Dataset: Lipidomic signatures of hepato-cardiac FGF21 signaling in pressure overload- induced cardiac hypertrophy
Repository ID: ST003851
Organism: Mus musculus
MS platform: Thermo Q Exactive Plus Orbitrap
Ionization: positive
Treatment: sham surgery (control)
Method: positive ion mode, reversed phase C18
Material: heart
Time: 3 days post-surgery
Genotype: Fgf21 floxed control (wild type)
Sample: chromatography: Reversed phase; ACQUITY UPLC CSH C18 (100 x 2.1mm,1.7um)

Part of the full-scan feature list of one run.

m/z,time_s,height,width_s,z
195.1225,661,1.5e5,7,-
859.6723,661,1.4e5,17,-
830.6649,661,1.3e5,9,1
857.6747,661,1.2e5,10,-
725.5284,661,1.1e5,15,-
416.2637,661,7.2e4,72,-
738.5860,661,1.7e5,9,1
820.5849,662,5.4e5,13,1
422.2743,662,7.4e4,85,-
822.6366,663,1.7e6,19,1
748.5652,663,2.7e5,13,1
822.5997,664,3.9e5,14,1
858.6691,664,2.7e5,17,-
212.2119,664,1.7e5,324,-
364.2323,664,1.3e5,52,-
320.2062,664,1.0e5,52,-
420.2587,665,8.5e4,52,-
652.5512,666,7.4e5,9,1
796.5239,666,1.5e5,9,1
774.5406,667,1.4e6,10,1
839.6632,667,1.7e5,7,1
860.6139,669,3.6e5,11,1
853.6784,669,1.6e5,13,1
611.5396,669,1.2e5,11,1
328.1962,669,8.6e4,198,-
484.2818,669,7.4e4,13,-
896.6845,670,3.9e5,12,1
502.2925,670,1.1e5,9,-
766.6110,670,2.1e5,33,1
432.2799,670,9.6e4,272,-
835.5876,673,1.4e5,14,-
920.6608,673,8.6e4,13,1
805.5533,673,8.5e4,16,-
863.6167,674,1.6e6,13,1
888.6463,674,1.2e6,15,1
920.6841,674,5.7e5,15,1
906.6672,674,1.1e5,13,1
716.5957,674,7.7e4,36,-
184.0731,675,1.6e6,15,1
781.5840,675,4.7e5,12,-
884.6129,675,4.5e5,21,1
784.6279,675,1.2e5,14,-
486.4066,676,1.1e5,9,-
712.2348,676,9.2e4,8,1
637.5560,676,9.2e4,13,1
822.5382,676,7.3e4,20,-
741.6278,677,1.2e5,12,1
779.1119,677,8.8e4,9,-
804.6260,678,3.3e5,23,1
817.6906,678,2.5e5,13,1
793.6285,678,1.7e5,15,-
804.5516,678,1.4e5,17,-
730.5662,678,8.1e4,17,-
761.6283,679,1.6e6,7,-
800.5559,679,7.0e5,24,1
865.6779,679,1.7e5,12,1
788.0945,679,1.2e5,10,1
222.1122,679,1.2e5,224,-
766.5803,679,9.5e4,6,-
782.1209,679,7.3e4,11,-
797.5924,679,3.6e5,24,1
576.5711,679,2.9e5,15,1
195.1225,679,1.7e5,18,-
879.6930,679,1.2e5,12,1
918.6861,679,1.0e5,10,1
748.5486,679,8.2e4,22,-
790.5737,680,5.8e5,20,1
804.5899,680,2.0e5,15,1
775.6298,680,1.2e5,20,-
723.1759,680,7.9e4,14,-
732.5913,681,8.5e4,19,-
195.1225,682,1.5e5,6,-
830.6744,682,1.3e5,17,-
808.5855,683,4.8e5,15,1
798.6364,684,1.6e5,27,1
723.5109,685,1.0e5,19,-
794.6030,687,2.1e5,32,1
724.6091,688,1.4e5,16,-
806.6366,688,1.3e5,19,-
704.5597,688,2.9e5,20,1
820.6535,689,9.6e5,16,1
195.1226,689,1.5e5,9,-
634.5409,690,3.0e5,11,1
869.5596,690,1.1e5,11,1
639.4964,690,7.6e4,7,-
820.5849,692,7.9e5,13,-
164.1433,692,4.4e5,218,-
852.5697,692,8.2e4,9,-
211.1933,693,7.6e4,17,-
865.6510,695,5.8e5,18,1
821.5882,695,3.9e5,13,-
786.5844,695,2.0e5,7,1
852.6698,696,7.1e4,9,-
751.5446,697,3.2e5,15,-
768.5776,698,1.8e5,9,1
876.6477,698,1.2e5,16,-
1490.1499,698,1.1e5,13,1
772.5229,698,7.9e4,17,-
478.2922,699,9.8e4,13,-
947.5903,699,8.2e4,26,-
665.5117,699,7.6e4,11,-
838.6537,699,7.4e4,8,-
914.6622,700,1.2e5,12,-
158.0963,700,7.4e4,81,-
660.5561,701,8.3e5,12,1
750.5413,701,7.7e5,12,-
1456.1075,701,2.1e5,9,-
758.6058,701,1.7e5,17,-
743.6136,701,1.7e5,22,-
815.6611,701,1.5e5,12,1
587.5391,701,1.1e5,10,1
877.6493,701,8.3e4,11,-
754.5751,702,1.7e6,14,-
833.6503,702,6.1e5,14,1
829.6796,702,9.3e4,16,-
832.6524,703,3.2e5,26,-
1457.1112,703,2.0e5,9,1
799.6054,703,8.9e4,20,-
849.6781,703,7.7e4,24,-
184.0730,704,1.3e6,7,-
850.6310,704,8.9e5,17,1
755.5786,704,8.3e5,13,1
823.6073,704,8.9e4,16,-
780.5553,704,7.0e4,21,-
758.5699,705,1.4e6,14,1
786.6415,705,1.2e6,12,1
195.1224,705,1.7e5,10,-
858.0943,705,1.2e5,14,2
905.6932,705,7.3e4,16,-
800.1064,707,8.6e4,21,-
184.0731,708,1.2e6,9,-
826.6306,708,6.1e5,16,1
792.6262,708,5.6e5,24,-
742.6113,708,3.9e5,23,-
846.6516,708,2.1e5,28,1
572.3994,708,1.5e5,14,3
1205.4057,708,8.7e4,18,-
197.2778,708,8.4e4,14,-
817.0752,708,7.4e4,13,2
809.6174,708,7.2e4,9,-
807.6325,709,9.0e5,17,1
826.5715,709,4.4e5,32,-
848.6751,709,3.0e5,29,-
195.1224,709,1.4e5,7,-
850.6124,709,9.4e4,17,-
677.7158,709,8.0e4,12,-
1210.8788,710,7.2e4,11,2
811.0967,710,2.0e5,11,-
790.5733,711,1.4e6,13,1
550.6280,711,3.7e5,16,1
922.7299,711,8.6e4,24,-
856.6403,711,8.2e4,15,-
1204.4003,711,7.3e4,16,2
812.6006,712,4.6e5,32,1
827.5752,712,2.2e5,33,-
184.1807,712,1.4e5,319,-
891.5380,712,1.2e5,30,1
734.6059,713,2.4e5,20,1
812.5551,713,1.5e5,11,-
878.5857,713,1.5e5,40,-
921.7250,714,1.5e5,29,-
802.5704,714,1.3e5,18,-
751.8432,716,1.0e5,24,-
653.6558,717,1.5e5,11,1
667.6709,717,1.3e5,10,1
752.5114,717,9.9e4,23,-
589.5358,717,7.9e4,11,-
625.6239,717,7.2e4,7,-
566.5505,718,1.4e6,10,1
548.5399,718,8.7e5,10,1
686.5718,718,5.7e5,15,1
770.5706,718,2.2e5,13,1
818.5654,718,1.7e5,15,1
868.5572,718,7.4e4,26,-
588.5322,719,2.0e5,10,-
624.6036,719,1.5e5,9,1
610.5881,719,1.4e5,9,1
691.5273,719,8.0e4,11,-
564.1335,719,7.3e4,16,-
846.6002,720,1.6e5,12,1
752.1772,720,1.5e5,25,-
896.5798,720,9.5e4,29,-
195.1225,721,1.5e5,13,-
564.3843,722,7.6e4,24,-
842.5667,723,4.0e5,11,1
895.5759,723,1.9e5,33,-
864.5494,724,7.8e4,14,1
610.5413,728,1.5e6,10,1
313.2733,728,1.8e5,14,-
337.2731,728,1.3e5,12,-
652.5880,728,9.2e4,9,-
615.4964,729,1.1e6,9,1
195.1226,729,1.4e5,8,-
575.5039,729,9.4e4,12,-
631.4702,730,2.4e5,10,1
860.6142,730,1.8e5,17,1
638.5722,730,1.4e5,11,1
730.5757,734,1.6e6,15,1
742.5367,735,2.2e5,14,1
720.5551,736,1.9e6,13,1
872.6854,736,2.0e5,16,1
852.5881,736,7.1e4,26,-
921.5923,736,7.0e4,39,-
864.6478,736,8.9e5,23,1
804.5908,736,2.8e5,15,1
836.6142,739,8.9e5,37,-
817.6416,741,2.4e5,22,1
823.6062,741,8.0e4,14,-
195.1227,743,1.4e5,13,-
778.5759,744,1.4e6,17,1
800.5572,744,1.8e5,17,1
641.5122,747,1.5e6,11,1
657.4860,747,3.5e5,12,1
775.6606,747,2.0e5,17,1
792.5910,747,1.5e5,17,1
720.6505,747,1.2e5,11,1
601.5195,747,9.5e4,11,1
619.5300,747,9.1e4,9,-
664.5878,748,2.6e5,11,1
678.6036,748,2.0e5,10,1
513.8429,748,1.7e5,6,-
339.2890,748,1.2e5,13,-
184.9855,748,1.0e5,71,-
531.8538,748,9.9e4,4,-
573.9006,748,7.3e4,13,-
693.6873,749,3.2e5,10,1
756.6356,749,2.9e5,10,1
773.6541,750,1.9e6,17,1
574.5563,750,1.7e6,10,1
650.6200,750,5.9e5,11,1
636.6041,750,4.1e5,11,1
651.6404,750,1.2e5,10,1
614.5487,751,7.0e5,10,1
679.6717,751,3.7e5,10,1
778.6167,751,2.4e5,11,1
754.5755,752,5.3e5,15,1
795.6357,752,2.0e5,16,-
761.6541,753,8.5e5,16,1
808.5862,753,4.4e5,15,1
624.2368,755,2.0e5,10,1
783.6362,755,1.1e5,15,1
605.5509,759,1.0e5,16,1
660.5570,760,1.8e5,11,1
833.6743,760,9.1e4,16,1
768.5523,761,8.9e5,17,1
790.5343,761,2.3e5,18,1
316.2113,761,7.4e4,198,-
846.6373,761,1.8e5,22,1
665.5121,761,9.7e4,10,1
774.5917,763,1.0e5,15,-
195.1227,764,1.4e5,9,-
211.1934,765,1.8e5,76,-
239.2246,766,9.6e4,63,-
700.5643,767,9.1e4,19,1
227.2060,767,7.2e4,52,-
225.2090,768,2.1e5,76,-
473.2647,768,1.4e5,83,-
1359.8497,769,9.2e4,14,-
195.1226,776,1.6e5,125,-
818.5677,776,2.0e5,15,1
833.6056,776,8.7e4,10,-
574.5560,777,1.7e5,10,1
1311.8513,777,7.9e4,9,-
856.6812,778,4.0e5,11,1
592.5667,778,3.4e5,10,1
855.6609,778,2.0e5,11,1
792.5907,778,2.0e5,34,-
1333.8335,778,1.3e5,10,1
880.6126,778,7.3e4,12,-
796.5857,779,1.6e6,12,1
828.6502,779,3.3e5,10,-
869.6767,779,3.0e5,11,1
870.6968,779,3.0e5,10,1
793.6128,779,3.0e5,11,1
912.7440,779,1.4e5,11,1
636.5566,779,1.1e5,16,1
898.7283,781,2.3e5,11,1
853.6763,781,1.8e5,11,1
793.5939,781,1.1e5,36,-
644.5978,781,8.4e4,5,-
876.6475,783,4.0e5,13,1
822.6012,783,3.1e5,14,1
696.6503,783,9.9e4,53,-
805.6794,784,1.2e6,9,1
813.6846,784,5.7e5,11,-
354.2845,784,3.0e5,193,-
794.5677,784,2.7e5,11,1
613.6789,784,1.9e5,10,-
902.6635,784,8.6e4,19,-
827.6610,784,8.3e4,5,-
195.1379,784,7.4e4,72,-
801.6203,784,7.2e4,8,-
468.3892,785,1.6e5,131,-
562.4031,785,1.0e5,20,-
748.5433,785,8.8e4,12,-
386.2898,785,7.7e4,20,-
330.2635,785,7.3e4,207,-
634.4529,785,7.0e4,30,-
798.6020,788,5.4e5,10,1
662.5721,788,5.3e5,8,1
886.6924,788,5.2e5,6,-
599.5034,788,3.7e5,15,1
872.6796,788,3.4e5,8,1
623.6199,788,2.9e5,22,1
610.6245,788,2.8e5,28,1
1204.7771,788,2.1e5,11,1
1187.7502,788,2.1e5,11,1
756.5915,788,1.9e5,9,-
512.4155,788,1.5e5,39,-
556.4421,788,1.1e5,106,-
284.3307,788,1.0e5,125,-
1169.7403,788,9.1e4,8,-
600.4682,788,9.1e4,21,-
820.5839,788,9.0e4,15,-
326.3779,788,8.0e4,106,-
573.4403,788,7.6e4,102,-
565.5666,790,1.4e6,16,1
874.6678,790,1.4e6,12,1
746.6064,790,1.1e6,14,1
742.5749,790,6.2e5,8,-
482.4048,790,3.0e5,22,1
570.4575,790,2.0e5,23,-
784.5862,790,1.6e5,31,1
768.5910,790,1.4e5,8,-
614.4839,790,1.4e5,46,-
791.6259,790,1.4e5,18,-
540.4472,790,1.2e5,106,-
584.4731,790,1.0e5,25,-
546.3996,790,8.5e4,27,-
430.2797,790,7.6e4,88,-
840.6474,792,1.7e6,17,1
806.5701,792,1.4e6,34,1
786.6014,792,1.4e6,23,1
810.6003,792,1.3e6,21,1
826.5712,792,1.2e6,10,1
759.6382,792,1.1e6,20,1
864.6471,792,1.1e6,8,1
666.6873,792,1.1e6,16,1
762.6020,792,9.8e5,22,1
891.6945,792,8.4e5,6,-
184.0732,792,8.1e5,19,-
758.5701,792,6.6e5,33,1
785.6534,792,6.3e5,17,1
825.6834,792,6.0e5,8,1
860.6844,792,5.3e5,8,1
782.5703,792,3.7e5,34,1
818.6411,792,3.2e5,12,1
846.6694,792,2.6e5,13,1
526.4313,792,2.5e5,23,-
756.6264,792,2.4e5,15,1
790.5749,792,2.3e5,30,1
438.3785,792,2.2e5,32,1
720.5905,792,1.9e5,26,-
496.4204,792,1.7e5,20,-
452.3940,792,1.6e5,24,-
864.6251,792,1.6e5,6,-
794.6061,792,1.5e5,26,-
892.6523,792,1.4e5,12,-
394.3522,792,1.3e5,27,-
893.7046,792,1.3e5,14,-
812.6712,792,1.3e5,16,-
408.3679,792,9.9e4,27,-
658.5103,792,9.9e4,20,-
400.3780,792,9.8e4,17,-
628.4997,792,8.4e4,15,-
503.3195,792,8.4e4,26,-
820.6214,792,7.2e4,13,-
304.1751,792,7.2e4,107,-
822.6356,794,3.8e5,10,1
830.5684,794,2.4e5,35,-
282.2787,794,9.6e4,30,-
436.3419,794,8.0e4,28,-
182.1903,794,7.7e4,99,-
612.5927,795,1.2e6,7,1
866.6634,795,5.2e5,23,1
821.6495,795,4.4e5,12,1
792.5539,795,4.1e5,41,1
568.5663,795,3.4e5,7,-
824.6138,795,2.9e5,20,-
852.6475,795,1.9e5,31,1
434.2747,795,1.0e5,81,-
764.5241,795,8.9e4,22,-
459.4748,795,8.7e4,22,-
372.3466,795,8.5e4,37,-
597.6129,795,8.0e4,8,-
488.3215,795,7.5e4,25,-
368.4245,798,7.5e5,105,1
734.5697,798,5.7e5,28,1
391.2835,798,4.1e5,28,1
714.5812,798,2.2e5,12,-
770.6043,798,2.0e5,7,-
430.3886,798,1.8e5,32,-
878.6633,798,1.4e5,14,-
378.2482,798,1.2e5,88,-
474.3060,798,8.8e4,44,-
170.0962,798,8.8e4,308,-
515.4239,798,8.7e4,25,-
748.5281,798,8.7e4,20,-
708.4957,798,7.8e4,18,-
472.3268,798,7.1e4,28,-
